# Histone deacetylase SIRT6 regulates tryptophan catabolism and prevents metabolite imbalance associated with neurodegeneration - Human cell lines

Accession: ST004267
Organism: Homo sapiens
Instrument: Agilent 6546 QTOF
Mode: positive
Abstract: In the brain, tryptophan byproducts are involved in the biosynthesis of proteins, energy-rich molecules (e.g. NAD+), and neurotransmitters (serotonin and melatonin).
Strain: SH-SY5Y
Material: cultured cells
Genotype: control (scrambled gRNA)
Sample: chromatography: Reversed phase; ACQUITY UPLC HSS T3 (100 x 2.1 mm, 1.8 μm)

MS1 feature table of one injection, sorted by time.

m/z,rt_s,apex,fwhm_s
570.349,546,4.2e4,6
941.382,546,3.7e4,29
941.337,546,3.4e4,30
295.151,546,2.7e4,11
884.843,546,2.6e4,10
367.208,546,2.1e4,20
936.167,546,1.9e4,9
993.878,546,1.7e4,9
941.108,546,1.7e4,26
936.389,546,1.6e4,8
988.647,547,1.3e5,10
988.706,547,1.3e5,10
988.588,547,1.2e5,10
988.529,547,1.1e5,10
988.765,547,1.1e5,10
988.470,547,9.7e4,9
988.883,547,8.1e4,9
933.778,547,6.8e4,10
988.410,547,6.7e4,10
989.940,547,6.2e4,10
988.942,547,6.1e4,10
933.667,547,5.7e4,10
990.058,547,5.7e4,10
933.611,547,5.2e4,9
990.117,547,4.9e4,9
989.000,547,4.1e4,10
990.234,547,3.5e4,9
989.059,547,3.5e4,11
331.208,547,3.4e4,11
991.294,547,3.3e4,8
934.944,547,3.3e4,9
884.685,547,3.3e4,10
934.889,547,3.1e4,10
884.632,547,2.9e4,10
884.791,547,2.8e4,10
283.151,547,2.7e4,9
989.118,547,2.6e4,10
935.111,547,2.6e4,10
992.583,547,2.5e4,11
992.467,547,2.4e4,9
991.469,547,2.3e4,11
884.527,547,2.1e4,9
935.222,547,2.1e4,10
884.896,547,2.0e4,9
936.221,547,2.0e4,9
316.284,547,2.0e4,11
935.277,547,1.9e4,8
885.945,547,1.7e4,5
291.069,548,1.1e5,5
988.823,548,9.2e4,10
933.722,548,6.9e4,10
989.999,548,5.5e4,10
988.351,548,4.9e4,11
991.179,548,4.5e4,13
933.555,548,4.0e4,10
990.176,548,3.9e4,9
934.057,548,3.4e4,10
991.351,548,3.1e4,11
884.738,548,3.0e4,10
884.579,548,2.9e4,9
988.296,548,2.8e4,11
933.500,548,2.7e4,10
991.411,548,2.7e4,8
218.120,548,2.6e4,5
934.831,548,2.5e4,11
900.584,548,2.5e4,33
991.525,548,2.0e4,9
989.175,548,1.8e4,9
992.758,548,1.7e4,13
258.242,550,9.0e4,5
307.111,550,6.6e4,6
329.092,550,5.1e4,5
934.112,550,2.6e4,10
992.524,550,2.2e4,10
991.311,550,2.1e4,50
323.146,550,2.0e4,14
992.641,550,2.0e4,14
255.083,550,1.9e4,5
992.232,550,1.8e4,10
373.082,551,1.2e5,5
175.132,551,3.7e4,5
267.120,551,3.3e4,14
325.198,551,2.4e4,15
269.136,552,3.3e4,10
318.300,552,2.1e4,10
207.159,553,6.8e4,4
243.608,553,1.7e4,5
238.141,555,4.6e4,5
205.085,555,1.8e4,6
237.109,555,1.8e4,8
172.206,556,3.0e4,5
251.125,556,1.6e4,18
262.146,557,3.1e4,5
199.095,557,2.3e4,6
195.099,557,2.0e4,6
264.144,560,6.6e4,9
202.180,560,5.2e4,5
356.985,560,2.1e4,5
149.533,561,1.0e5,6
238.059,561,9.7e4,5
242.082,561,4.3e4,6
141.545,561,4.0e4,5
303.038,561,2.7e4,5
129.020,561,2.5e4,5
350.180,561,2.1e4,5
297.090,562,1.4e5,5
494.081,562,1.1e5,5
500.089,562,8.4e4,6
718.167,562,6.7e4,5
160.042,562,6.2e4,5
955.206,562,5.7e4,5
558.047,562,3.7e4,6
267.120,562,3.6e4,9
508.518,562,2.3e4,5
999.168,562,1.7e4,6
332.242,563,8.9e4,5
202.216,563,3.4e4,5
183.078,565,1.0e5,5
251.185,565,4.6e4,5
268.211,565,4.3e4,5
281.136,565,2.9e4,9
179.104,567,6.8e4,5
251.161,567,2.0e4,5
157.122,567,1.8e4,6
185.116,568,1.1e5,6
288.216,568,9.8e4,5
167.106,568,4.7e4,6
317.193,571,1.3e5,5
297.090,571,3.2e4,6
144.138,571,1.7e4,5
130.122,572,1.4e5,5
669.203,572,2.8e4,5
200.070,575,3.2e4,5
454.109,575,2.4e4,5
161.096,577,9.7e4,5
342.173,580,2.1e4,9
221.115,580,1.8e4,10
237.110,581,4.8e4,5
199.130,582,2.4e4,5
328.193,582,2.3e4,8
325.227,583,7.7e4,5
246.095,585,7.9e4,5
186.058,587,2.6e4,11
230.175,588,4.2e4,4
425.137,591,1.5e5,5
232.136,591,3.9e4,9
266.078,591,3.7e4,5
279.204,592,5.1e4,5
307.111,593,4.8e4,10
329.093,593,3.4e4,11
202.216,595,5.6e4,5
261.106,595,1.7e4,8
281.135,596,2.9e4,5
315.177,597,5.5e4,9
572.143,597,5.0e4,5
269.136,597,2.6e4,9
163.075,598,1.4e5,5
262.237,598,9.0e4,5
295.151,598,2.6e4,14
150.091,600,4.4e4,5
283.115,600,2.9e4,8
243.157,600,2.6e4,6
287.183,602,2.1e4,10
221.115,603,2.7e4,13
326.178,607,1.4e5,13
455.117,607,1.2e5,6
223.141,607,6.5e4,5
909.227,607,2.6e4,8
201.159,608,4.8e4,6
293.095,611,2.7e4,8
466.200,612,9.5e4,9
216.529,612,9.5e4,6
207.543,612,9.3e4,6
735.149,612,7.4e4,6
474.166,612,6.5e4,8
456.179,612,6.3e4,6
452.184,612,6.1e4,5
354.079,612,5.9e4,5
424.153,612,5.9e4,5
220.068,612,5.3e4,6
481.174,612,4.3e4,6
217.527,612,4.2e4,6
228.056,612,3.9e4,6
482.158,612,3.6e4,5
454.162,612,2.6e4,5
236.043,612,2.4e4,6
450.168,612,2.4e4,5
379.069,615,1.2e5,8
437.028,615,2.9e4,9
311.146,615,2.5e4,5
255.157,615,1.9e4,10
353.229,615,1.8e4,44
169.122,616,4.3e4,19
151.112,616,3.5e4,19
191.104,617,1.5e5,20
199.133,617,3.6e4,5
550.161,618,9.6e4,5
687.214,618,7.4e4,11
360.274,618,6.1e4,5
251.126,620,2.6e4,6
